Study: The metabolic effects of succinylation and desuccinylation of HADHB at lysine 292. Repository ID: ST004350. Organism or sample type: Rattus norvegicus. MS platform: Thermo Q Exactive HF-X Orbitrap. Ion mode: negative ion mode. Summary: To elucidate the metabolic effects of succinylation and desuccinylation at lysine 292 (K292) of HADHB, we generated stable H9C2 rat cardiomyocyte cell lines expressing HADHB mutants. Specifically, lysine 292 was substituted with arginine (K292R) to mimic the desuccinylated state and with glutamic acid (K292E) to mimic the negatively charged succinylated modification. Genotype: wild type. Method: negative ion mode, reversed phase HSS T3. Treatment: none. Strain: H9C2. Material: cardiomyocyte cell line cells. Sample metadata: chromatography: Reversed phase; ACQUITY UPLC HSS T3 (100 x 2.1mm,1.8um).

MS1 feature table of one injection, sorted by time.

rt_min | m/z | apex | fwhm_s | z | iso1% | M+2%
0.79 | 302.0651 | 5.7e6 | 3 | - | - | -
0.79 | 256.0589 | 5.6e6 | 5 | - | - | -
0.79 | 206.0012 | 4.1e6 | 8 | - | - | -
0.79 | 296.8383 | 3.7e6 | 13 | - | - | -
0.79 | 386.0153 | 3.0e6 | 3 | - | - | -
0.79 | 283.9443 | 2.9e6 | 15 | - | - | -
0.79 | 611.1441 | 2.6e6 | 3 | - | - | -
0.79 | 239.9242 | 2.4e6 | 16 | - | - | -
0.79 | 146.9633 | 2.2e6 | 3 | - | - | -
0.79 | 119.0531 | 1.3e6 | 3 | - | - | -
0.80 | 180.0658 | 7.0e6 | 3 | - | - | -
0.80 | 191.0184 | 6.8e6 | 3 | - | - | -
0.80 | 301.9095 | 6.4e6 | 3 | - | - | -
0.80 | 174.0288 | 5.9e6 | 3 | - | - | -
0.80 | 308.0989 | 5.9e6 | 3 | - | - | -
0.80 | 245.9482 | 5.3e6 | 3 | - | - | -
0.80 | 328.0583 | 5.1e6 | 3 | - | - | -
0.80 | 303.9073 | 5.1e6 | 3 | - | - | -
0.80 | 279.0387 | 4.8e6 | 3 | - | - | -
0.80 | 111.0187 | 3.3e6 | 4 | - | - | -
0.80 | 148.0429 | 2.9e6 | 5 | - | - | -
0.80 | 285.9421 | 2.7e6 | 8 | - | - | -
0.80 | 378.8183 | 2.4e6 | 6 | - | - | -
0.80 | 250.8600 | 2.3e6 | 13 | - | - | -
0.80 | 229.0484 | 2.1e6 | 3 | - | - | -
0.81 | 240.0482 | 5.9e6 | 3 | - | - | -
0.81 | 316.8716 | 5.3e6 | 7 | - | - | -
0.81 | 188.0452 | 5.1e6 | 4 | - | - | -
0.81 | 376.8459 | 3.4e6 | 7 | - | - | -
0.81 | 288.9410 | 3.3e6 | 4 | - | - | -
0.81 | 608.6783 | 2.9e6 | 11 | - | - | -
0.81 | 319.0934 | 2.0e6 | 4 | - | - | -
0.81 | 178.9244 | 2.0e6 | 9 | - | - | -
0.81 | 181.0702 | 2.0e6 | 4 | - | - | -
0.81 | 252.8567 | 1.3e6 | 8 | - | - | -
0.82 | 223.0187 | 6.8e6 | 5 | - | - | -
0.82 | 206.9375 | 6.7e6 | 6 | - | - | -
0.82 | 262.8991 | 6.7e6 | 6 | - | - | -
0.82 | 280.9779 | 6.2e6 | 5 | - | - | -
0.82 | 432.8071 | 6.0e6 | 8 | - | - | -
0.82 | 286.9446 | 5.8e6 | 4 | - | - | -
0.82 | 490.7645 | 5.2e6 | 11 | - | - | -
0.82 | 308.8185 | 4.9e6 | 14 | - | - | -
0.82 | 137.1301 | 4.6e6 | 4 | - | - | -
0.82 | 344.9023 | 4.5e6 | 5 | - | - | -
0.82 | 340.9345 | 4.3e6 | 5 | - | - | -
0.82 | 320.8583 | 4.3e6 | 5 | - | - | -
0.82 | 200.9722 | 4.1e6 | 6 | - | - | -
0.82 | 454.8529 | 3.8e6 | 4 | - | - | -
0.82 | 253.0292 | 3.1e6 | 4 | - | - | -
0.82 | 550.7152 | 2.9e6 | 8 | - | - | -
0.82 | 266.8932 | 2.9e6 | 7 | - | - | -
0.82 | 310.9882 | 2.7e6 | 4 | - | - | -
0.82 | 368.9475 | 2.6e6 | 3 | - | - | -
0.82 | 374.8254 | 2.5e6 | 7 | - | - | -
0.82 | 330.8655 | 2.5e6 | 5 | - | - | -
0.82 | 266.9408 | 2.4e6 | 5 | - | - | -
0.82 | 349.1039 | 2.4e6 | 4 | - | - | -
0.82 | 402.8606 | 2.2e6 | 4 | - | - | -
0.82 | 364.7798 | 2.0e6 | 13 | - | - | -
0.82 | 260.9104 | 1.9e6 | 10 | - | - | -
0.82 | 260.9272 | 1.8e6 | 10 | - | - | -
0.82 | 324.9004 | 1.4e6 | 3 | - | - | -
0.84 | 258.9134 | 6.6e6 | 7 | - | - | -
0.84 | 322.8557 | 6.5e6 | 6 | - | - | -
0.84 | 264.8963 | 6.3e6 | 5 | - | - | -
0.84 | 115.0390 | 6.0e6 | 5 | - | - | -
0.84 | 318.8856 | 5.2e6 | 6 | - | - | -
0.84 | 346.9003 | 4.5e6 | 4 | - | - | -
0.84 | 228.9851 | 4.3e6 | 5 | - | - | -
0.84 | 430.8095 | 4.1e6 | 6 | - | - | -
0.84 | 380.8139 | 3.9e6 | 4 | - | - | -
0.84 | 126.9969 | 3.4e6 | 7 | - | - | -
0.84 | 318.8671 | 3.3e6 | 6 | - | - | -
0.84 | 208.9819 | 3.0e6 | 5 | - | - | -
0.84 | 324.8518 | 2.8e6 | 7 | - | - | -
0.84 | 376.8246 | 2.8e6 | 7 | - | - | -
0.84 | 550.7221 | 2.6e6 | 10 | - | - | -
0.84 | 310.8168 | 2.5e6 | 13 | - | - | -
0.84 | 404.8593 | 2.3e6 | 4 | - | - | -
0.84 | 382.8110 | 2.2e6 | 5 | - | - | -
0.84 | 352.8482 | 2.1e6 | 8 | - | - | -
0.84 | 102.9555 | 1.9e6 | 10 | - | - | -
0.84 | 272.9080 | 1.7e6 | 4 | - | - | -
0.84 | 308.8001 | 1.7e6 | 11 | - | - | -
0.84 | 270.7808 | 1.6e6 | 7 | - | - | -
0.84 | 310.7974 | 1.5e6 | 10 | - | - | -
0.84 | 422.7388 | 1.4e6 | 7 | - | - | -
0.84 | 238.8805 | 9.7e5 | 8 | - | - | -
0.85 | 524.6775 | 3.7e6 | 13 | - | - | -
0.85 | 492.7599 | 3.6e6 | 10 | - | - | -
0.85 | 488.7670 | 3.0e6 | 10 | - | - | -
0.85 | 187.0001 | 1.8e6 | 4 | - | - | -
0.85 | 141.0222 | 1.5e6 | 7 | - | - | -
0.85 | 164.0707 | 1.4e6 | 3 | - | - | -
0.86 | 406.7634 | 4.5e6 | 11 | - | - | -
0.86 | 306.8214 | 3.5e6 | 14 | - | - | -
0.86 | 530.6553 | 3.4e6 | 7 | - | - | -
0.86 | 660.5489 | 2.5e6 | 5 | - | - | -
0.86 | 354.7993 | 2.2e6 | 13 | - | - | -
0.86 | 399.7260 | 2.2e6 | 4 | - | - | -
0.86 | 598.6083 | 1.5e6 | 6 | - | - | -
0.86 | 94.9334 | 1.2e6 | 4 | - | - | -
0.86 | 189.9882 | 1.2e6 | 4 | - | - | -
0.87 | 526.6600 | 5.3e6 | 7 | - | - | -
0.87 | 548.7224 | 3.7e6 | 10 | - | - | -
0.87 | 582.6399 | 3.5e6 | 13 | - | - | -
0.87 | 464.7222 | 3.5e6 | 14 | - | - | -
0.87 | 434.8043 | 3.1e6 | 9 | - | - | -
0.87 | 514.6440 | 2.9e6 | 4 | - | - | -
0.87 | 644.5784 | 2.7e6 | 4 | - | - | -
0.87 | 428.7074 | 2.6e6 | 4 | - | - | -
0.87 | 288.7687 | 2.5e6 | 4 | - | - | -
0.87 | 522.6832 | 2.3e6 | 9 | - | - | -
0.87 | 556.5958 | 1.7e6 | 4 | - | - | -
0.87 | 564.6324 | 1.6e6 | 6 | - | - | -
0.87 | 580.6431 | 1.6e6 | 9 | - | - | -
0.87 | 334.7950 | 1.4e6 | 5 | - | - | -
0.87 | 396.7313 | 1.3e6 | 3 | - | - | -
0.87 | 78.9607 | 1.3e6 | 9 | - | - | -
0.89 | 466.7184 | 5.9e6 | 10 | - | - | -
0.89 | 584.6313 | 5.2e6 | 13 | - | - | -
0.89 | 92.9340 | 5.0e6 | 10 | - | - | -
0.89 | 586.6218 | 4.6e6 | 5 | - | - | -
0.89 | 544.6268 | 2.8e6 | 4 | - | - | -
0.89 | 504.6768 | 2.7e6 | 7 | - | - | -
0.89 | 448.6683 | 2.2e6 | 6 | - | - | -
0.89 | 618.5499 | 2.0e6 | 5 | - | - | -
0.89 | 398.7261 | 2.0e6 | 4 | - | - | -
0.89 | 390.7089 | 1.7e6 | 4 | - | - | -
0.89 | 522.6384 | 1.6e6 | 4 | - | - | -
0.89 | 498.6389 | 1.6e6 | 5 | - | - | -
0.89 | 259.0217 | 1.6e6 | 6 | - | - | -
0.89 | 574.5630 | 1.6e6 | 4 | - | - | -
0.89 | 346.7262 | 1.2e6 | 4 | - | - | -
0.90 | 96.9865 | 3.4e6 | 19 | - | - | -
0.90 | 460.6458 | 3.1e6 | 4 | - | - | -
0.90 | 515.6418 | 2.2e6 | 4 | - | - | -
0.90 | 427.7065 | 2.2e6 | 4 | - | - | -
0.90 | 620.5448 | 2.1e6 | 4 | - | - | -
0.90 | 332.7493 | 2.0e6 | 3 | - | - | -
0.90 | 516.6048 | 1.8e6 | 5 | - | - | -
0.90 | 288.8161 | 1.4e6 | 4 | - | - | -
0.90 | 603.5839 | 1.4e6 | 4 | - | - | -
0.90 | 523.6339 | 1.3e6 | 4 | - | - | -
0.90 | 398.6948 | 1.1e6 | 4 | - | - | -
0.91 | 408.7616 | 6.0e6 | 13 | - | - | -
0.91 | 600.6022 | 2.6e6 | 10 | - | - | -
0.91 | 343.9005 | 1.9e6 | 13 | - | - | -
0.91 | 341.9032 | 1.4e6 | 4 | - | - | -
0.92 | 606.6842 | 2.7e6 | 10 | - | - | -
0.92 | 530.8796 | 1.5e6 | 4 | - | - | -
0.94 | 514.8086 | 3.5e6 | 3 | - | - | -
0.94 | 630.7249 | 2.2e6 | 8 | - | - | -
0.94 | 79.9553 | 1.5e6 | 7 | - | - | -
0.95 | 398.8943 | 5.6e6 | 4 | - | - | -
0.95 | 396.8947 | 5.5e6 | 2 | - | - | -
0.95 | 282.9755 | 3.9e6 | 3 | - | - | -
0.95 | 260.9762 | 3.8e6 | 10 | - | - | -
0.95 | 210.0381 | 2.4e6 | 3 | - | - | -
0.95 | 357.0020 | 1.3e6 | 7 | - | - | -
0.96 | 255.2319 | 6.1e6 | 3 | - | - | -
0.96 | 161.0443 | 5.5e6 | 4 | - | - | -
0.96 | 103.0389 | 5.5e6 | 5 | - | - | -
0.96 | 181.0714 | 4.8e6 | 3 | - | - | -
0.96 | 242.0794 | 4.6e6 | 3 | - | - | -
0.96 | 178.0059 | 4.3e6 | 3 | - | - | -
0.96 | 188.0202 | 3.7e6 | 3 | - | - | -
0.96 | 131.9822 | 3.5e6 | 4 | - | - | -
0.96 | 203.0202 | 3.4e6 | 4 | - | - | -
0.96 | 171.1375 | 3.1e6 | 4 | - | - | -
0.96 | 161.9928 | 3.0e6 | 16 | - | - | -
0.96 | 143.0341 | 2.9e6 | 4 | - | - | -
0.96 | 183.9619 | 2.8e6 | 7 | - | - | -
0.96 | 130.0497 | 1.7e6 | 6 | - | - | -
0.96 | 150.0008 | 1.1e6 | 11 | - | - | -
0.97 | 168.0423 | 5.1e6 | 5 | - | - | -
0.97 | 79.9564 | 3.6e6 | 3 | - | - | -
0.97 | 174.0875 | 3.4e6 | 5 | - | - | -
0.97 | 214.0474 | 3.0e6 | 5 | - | - | -
0.97 | 384.0881 | 2.7e6 | 3 | - | - | -
0.97 | 131.0338 | 2.7e6 | 6 | - | - | -
0.97 | 298.0497 | 2.6e6 | 6 | - | - | -
0.97 | 140.0106 | 2.2e6 | 10 | - | - | -
0.97 | 131.0814 | 1.8e6 | 3 | - | - | -
0.97 | 154.0266 | 1.7e6 | 6 | - | - | -
0.99 | 102.0548 | 6.8e6 | 5 | - | - | -
0.99 | 217.0487 | 6.5e6 | 5 | - | - | -
0.99 | 244.0219 | 4.2e6 | 3 | - | - | -
0.99 | 472.9657 | 3.8e6 | 4 | - | - | -
0.99 | 243.9655 | 2.9e6 | 4 | - | - | -
0.99 | 474.9640 | 2.6e6 | 5 | - | - | -
0.99 | 280.0349 | 2.4e6 | 4 | - | - | -
0.99 | 219.0448 | 1.7e6 | 4 | - | - | -
0.99 | 530.9255 | 1.5e6 | 5 | - | - | -
0.99 | 168.8350 | 1.1e6 | 5 | - | - | -
1.00 | 266.0038 | 3.7e6 | 3 | - | - | -
1.00 | 166.0379 | 3.6e6 | 4 | - | - | -
1.00 | 477.0073 | 3.1e6 | 3 | - | - | -
1.00 | 417.0059 | 2.9e6 | 5 | - | - | -
1.00 | 287.9856 | 1.8e6 | 3 | - | - | -
1.00 | 480.1127 | 1.7e6 | 5 | - | - | -
1.00 | 392.7542 | 1.5e6 | 6 | - | - | -
1.00 | 468.6993 | 1.4e6 | 8 | - | - | -
1.00 | 220.0313 | 1.4e6 | 7 | - | - | -
1.01 | 334.8414 | 6.2e6 | 8 | - | - | -
1.01 | 392.8005 | 5.7e6 | 8 | - | - | -
1.01 | 274.8388 | 5.6e6 | 8 | - | - | -
1.01 | 332.7982 | 5.6e6 | 10 | - | - | -
1.01 | 135.0290 | 5.0e6 | 6 | - | - | -
1.01 | 250.8593 | 4.4e6 | 8 | - | - | -
1.01 | 390.7572 | 3.8e6 | 7 | - | - | -
1.01 | 216.8805 | 3.2e6 | 8 | - | - | -
1.01 | 199.0185 | 2.4e6 | 10 | - | - | -
1.01 | 258.0555 | 2.2e6 | 7 | - | - | -
1.01 | 414.7818 | 1.8e6 | 7 | - | - | -
1.01 | 252.8567 | 1.7e6 | 6 | - | - | -
1.01 | 348.7715 | 1.5e6 | 6 | - | - | -
1.01 | 174.8389 | 1.5e6 | 6 | - | - | -
1.01 | 138.9135 | 1.5e6 | 7 | - | - | -
1.01 | 290.8129 | 1.4e6 | 6 | - | - | -
1.01 | 145.0497 | 1.3e6 | 10 | - | - | -
1.01 | 356.8243 | 1.1e6 | 4 | - | - | -
1.01 | 245.0419 | 9.8e5 | 7 | - | - | -
1.02 | 248.8624 | 4.5e6 | 8 | - | - | -
1.02 | 170.9012 | 3.8e6 | 8 | - | - | -
1.02 | 136.9165 | 3.5e6 | 9 | - | - | -
1.02 | 448.7602 | 2.2e6 | 7 | - | - | -
1.02 | 286.7718 | 2.1e6 | 7 | - | - | -
1.02 | 408.7432 | 1.4e6 | 6 | - | - | -
1.02 | 230.8571 | 1.2e6 | 5 | - | - | -
1.02 | 402.6875 | 1.0e6 | 5 | - | - | -
1.02 | 80.9156 | 8.4e5 | 6 | - | - | -
1.04 | 450.7586 | 3.4e6 | 8 | - | - | -
1.04 | 288.8161 | 2.3e6 | 7 | - | - | -
1.04 | 282.7768 | 2.0e6 | 5 | - | - | -
1.04 | 344.7779 | 1.8e6 | 6 | - | - | -
1.04 | 155.8644 | 1.7e6 | 8 | - | - | -
1.04 | 394.7976 | 1.6e6 | 8 | - | - | -
1.04 | 444.6728 | 1.6e6 | 6 | - | - | -
1.04 | 388.7121 | 1.5e6 | 5 | - | - | -
1.04 | 504.6768 | 1.3e6 | 5 | - | - | -
1.04 | 506.6724 | 1.2e6 | 5 | - | - | -
1.04 | 448.7142 | 1.1e6 | 5 | - | - | -
1.04 | 336.8394 | 1.1e6 | 8 | - | - | -
1.04 | 402.7370 | 8.8e5 | 5 | - | - | -
1.05 | 472.7394 | 1.8e6 | 6 | - | - | -
1.05 | 330.7526 | 1.7e6 | 7 | - | - | -
1.05 | 412.7377 | 1.6e6 | 7 | - | - | -
1.05 | 470.6954 | 1.2e6 | 5 | - | - | -
1.05 | 168.9429 | 1.0e6 | 4 | - | - | -
1.05 | 146.9608 | 9.4e5 | 5 | - | - | -
1.05 | 400.6906 | 9.3e5 | 4 | - | - | -
1.06 | 105.0179 | 4.4e6 | 7 | - | - | -
1.06 | 452.7566 | 1.7e6 | 6 | - | - | -
1.06 | 132.0115 | 1.6e6 | 9 | - | - | -
1.06 | 334.7947 | 1.4e6 | 6 | - | - | -
1.06 | 446.6702 | 1.1e6 | 6 | - | - | -
1.06 | 382.7193 | 1.1e6 | 5 | - | - | -
1.06 | 350.8152 | 1.1e6 | 4 | - | - | -
1.07 | 390.8021 | 4.8e6 | 8 | - | - | -
1.07 | 286.8189 | 2.3e6 | 6 | - | - | -
1.07 | 162.0398 | 1.0e6 | 4 | - | - | -
1.07 | 78.9179 | 7.1e5 | 5 | - | - | -
1.07 | 134.9480 | 5.3e5 | 5 | - | - | -
1.09 | 310.8629 | 1.2e6 | 6 | - | - | -
1.10 | 281.0539 | 7.0e6 | 6 | - | - | -
1.10 | 231.0449 | 3.1e6 | 5 | - | - | -
1.10 | 283.0506 | 2.2e6 | 4 | - | - | -
1.11 | 394.8444 | 6.1e6 | 9 | - | - | -
1.11 | 198.9174 | 6.0e6 | 11 | - | - | -
1.11 | 452.8030 | 3.1e6 | 8 | - | - | -
1.11 | 396.8424 | 2.5e6 | 3 | - | - | -
1.11 | 454.8009 | 1.8e6 | 8 | - | - | -
1.11 | 232.9014 | 1.6e6 | 7 | - | - | -
1.12 | 184.0195 | 6.0e6 | 5 | - | - | -
1.12 | 434.8635 | 5.3e6 | 8 | - | - | -
1.14 | 190.0172 | 7.0e6 | 5 | - | - | -
1.14 | 386.0323 | 5.9e6 | 4 | - | - | -
1.14 | 187.0388 | 5.6e6 | 5 | - | - | -
1.14 | 126.9973 | 5.6e6 | 10 | - | - | -
1.14 | 338.9867 | 5.5e6 | 4 | - | - | -
1.14 | 292.9221 | 4.7e6 | 6 | - | - | -
1.14 | 110.9746 | 3.8e6 | 3 | - | - | -
1.14 | 185.0218 | 2.7e6 | 12 | - | - | -
1.14 | 80.9620 | 2.0e6 | 5 | - | - | -
1.15 | 114.0264 | 6.6e6 | 3 | - | - | -
1.15 | 146.0270 | 6.3e6 | 4 | - | - | -
1.15 | 341.0389 | 5.4e6 | 3 | - | - | -
1.15 | 111.0075 | 5.2e6 | 4 | - | - | -
1.15 | 545.9802 | 4.7e6 | 4 | - | - | -
1.15 | 308.0991 | 4.3e6 | 8 | - | - | -
1.15 | 362.0505 | 4.2e6 | 3 | - | - | -
1.15 | 76.5184 | 3.1e6 | 3 | - | - | -
1.16 | 300.0249 | 6.4e6 | 4 | - | - | -
1.16 | 129.0318 | 5.8e6 | 4 | - | - | -
1.16 | 260.0235 | 5.5e6 | 4 | - | - | -
1.16 | 166.0502 | 5.5e6 | 6 | - | - | -
1.16 | 166.0168 | 5.2e6 | 3 | - | - | -
1.16 | 216.9183 | 4.8e6 | 7 | - | - | -
1.16 | 218.0667 | 4.1e6 | 5 | - | - | -
1.16 | 147.0291 | 3.7e6 | 8 | - | - | -
1.16 | 628.0551 | 3.4e6 | 7 | - | - | -
1.16 | 115.0025 | 3.4e6 | 10 | - | - | -
1.16 | 466.0148 | 3.3e6 | 3 | - | - | -
1.16 | 163.0392 | 2.6e6 | 3 | - | - | -
1.17 | 166.0079 | 6.8e6 | 6 | - | - | -
1.17 | 383.1181 | 6.3e6 | 4 | - | - | -
1.17 | 333.0933 | 5.3e6 | 7 | - | - | -
1.17 | 206.0199 | 5.1e6 | 4 | - | - | -
1.17 | 208.0279 | 4.2e6 | 7 | - | - | -
1.17 | 160.0602 | 3.4e6 | 7 | - | - | -
1.17 | 297.0886 | 3.3e6 | 4 | - | - | -
1.17 | 216.0873 | 3.3e6 | 4 | - | - | -
1.17 | 90.0232 | 1.7e6 | 9 | - | - | -
1.19 | 166.0631 | 3.7e6 | 8 | - | - | -
1.19 | 187.9899 | 3.6e6 | 10 | - | - | -
1.19 | 240.0220 | 3.2e6 | 5 | - | - | -
1.20 | 247.9942 | 7.2e6 | 7 | - | - | -
1.20 | 131.0834 | 4.3e6 | 10 | - | - | -
1.20 | 172.0970 | 2.9e6 | 4 | - | - | -
1.20 | 235.1075 | 1.9e6 | 4 | - | - | -
1.20 | 136.9166 | 1.8e6 | 10 | - | - | -
1.20 | 576.8021 | 1.6e6 | 7 | - | - | -
1.21 | 212.8859 | 5.1e6 | 14 | - | - | -
1.21 | 295.0486 | 3.5e6 | 15 | - | - | -
1.21 | 334.8413 | 3.1e6 | 5 | - | - | -
1.21 | 252.9042 | 2.1e6 | 4 | - | - | -
1.21 | 152.8828 | 1.9e6 | 4 | - | - | -
1.21 | 330.1130 | 1.7e6 | 6 | - | - | -
1.22 | 83.0241 | 3.8e6 | 10 | - | - | -
1.22 | 276.8840 | 2.9e6 | 17 | - | - | -
1.22 | 383.1133 | 2.2e6 | 4 | - | - | -
1.22 | 261.1823 | 2.1e6 | 3 | - | - | -
1.22 | 452.8031 | 1.8e6 | 7 | - | - | -
1.22 | 305.9527 | 1.7e6 | 3 | - | - | -
1.22 | 146.0810 | 1.4e6 | 4 | - | - | -
1.23 | 242.0998 | 7.0e6 | 6 | - | - | -
1.23 | 283.1630 | 4.9e6 | 5 | - | - | -
1.23 | 394.8446 | 4.4e6 | 11 | - | - | -
1.23 | 328.1165 | 4.3e6 | 7 | - | - | -
1.23 | 332.8443 | 4.2e6 | 17 | - | - | -
1.23 | 269.0879 | 3.1e6 | 7 | - | - | -
1.23 | 214.8835 | 3.1e6 | 18 | - | - | -
1.23 | 270.8451 | 3.0e6 | 15 | - | - | -
1.23 | 202.1072 | 2.9e6 | 10 | - | - | -
1.23 | 330.8005 | 1.5e6 | 6 | - | - | -
1.23 | 84.0080 | 1.2e6 | 4 | - | - | -
1.25 | 201.0375 | 6.3e6 | 7 | - | - | -
1.25 | 160.8413 | 4.8e6 | 19 | - | - | -
1.25 | 130.0498 | 3.4e6 | 16 | - | - | -
1.25 | 318.0602 | 3.3e6 | 8 | - | - | -
1.25 | 272.8418 | 2.4e6 | 17 | - | - | -
1.25 | 218.0487 | 2.0e6 | 11 | - | - | -
1.25 | 150.8854 | 1.6e6 | 14 | - | - | -
1.25 | 154.9171 | 1.5e6 | 6 | - | - | -
1.25 | 320.0586 | 1.2e6 | 8 | - | - | -
1.26 | 146.9822 | 7.0e6 | 8 | - | - | -
1.26 | 208.9823 | 5.2e6 | 7 | - | - | -
1.26 | 140.0705 | 2.8e6 | 8 | - | - | -
1.26 | 148.9787 | 2.5e6 | 9 | - | - | -
1.26 | 328.8034 | 1.3e6 | 21 | - | - | -
1.26 | 308.0046 | 1.2e6 | 13 | - | - | -
1.26 | 99.0440 | 9.5e5 | 11 | - | - | -
1.27 | 171.0268 | 4.2e6 | 6 | - | - | -
1.27 | 633.1294 | 1.7e6 | 4 | - | - | -
1.27 | 263.0432 | 1.3e6 | 9 | - | - | -
1.27 | 168.0542 | 1.2e6 | 4 | - | - | -
1.28 | 448.0051 | 2.8e6 | 13 | - | - | -
1.28 | 305.5698 | 1.6e6 | 4 | - | - | -
1.30 | 289.0087 | 2.8e6 | 13 | - | - | -
1.30 | 239.0769 | 2.6e6 | 281 | - | - | -
1.30 | 303.0339 | 1.6e6 | 4 | - | - | -
1.30 | 117.9275 | 1.4e6 | 10 | - | - | -
1.30 | 412.0987 | 9.4e5 | 8 | - | - | -
1.30 | 162.0218 | 7.6e5 | 7 | - | - | -
1.31 | 151.0248 | 7.2e6 | 4 | - | - | -
1.31 | 238.0249 | 4.6e6 | 4 | - | - | -
1.31 | 300.0255 | 4.0e6 | 4 | - | - | -
1.31 | 352.0635 | 2.5e6 | 7 | - | - | -
1.31 | 380.0602 | 1.8e6 | 8 | - | - | -
1.32 | 281.0362 | 3.7e6 | 4 | - | - | -
1.32 | 579.0247 | 1.7e6 | 11 | - | - | -
1.32 | 174.9769 | 1.1e6 | 11 | - | - | -
1.32 | 116.0657 | 1.0e6 | 4 | - | - | -
1.32 | 256.8759 | 7.2e5 | 18 | - | - | -
1.33 | 246.0164 | 5.3e6 | 7 | - | - | -
1.33 | 221.0661 | 2.8e6 | 23 | - | - | -
1.33 | 247.0386 | 2.7e6 | 7 | - | - | -
1.33 | 310.1501 | 1.8e6 | 10 | - | - | -
1.33 | 360.0697 | 1.7e6 | 8 | - | - | -
1.33 | 133.0495 | 1.1e6 | 20 | - | - | -
1.35 | 250.0465 | 6.7e6 | 14 | - | - | -
1.35 | 174.0216 | 2.6e6 | 7 | - | - | -
1.35 | 321.1223 | 2.2e6 | 6 | - | - | -
1.35 | 236.9778 | 1.3e6 | 10 | - | - | -
1.35 | 271.9995 | 1.3e6 | 6 | - | - | -
1.35 | 104.0421 | 1.1e6 | 6 | - | - | -
1.35 | 231.9808 | 1.0e6 | 8 | - | - | -
1.35 | 294.0933 | 8.9e5 | 7 | - | - | -
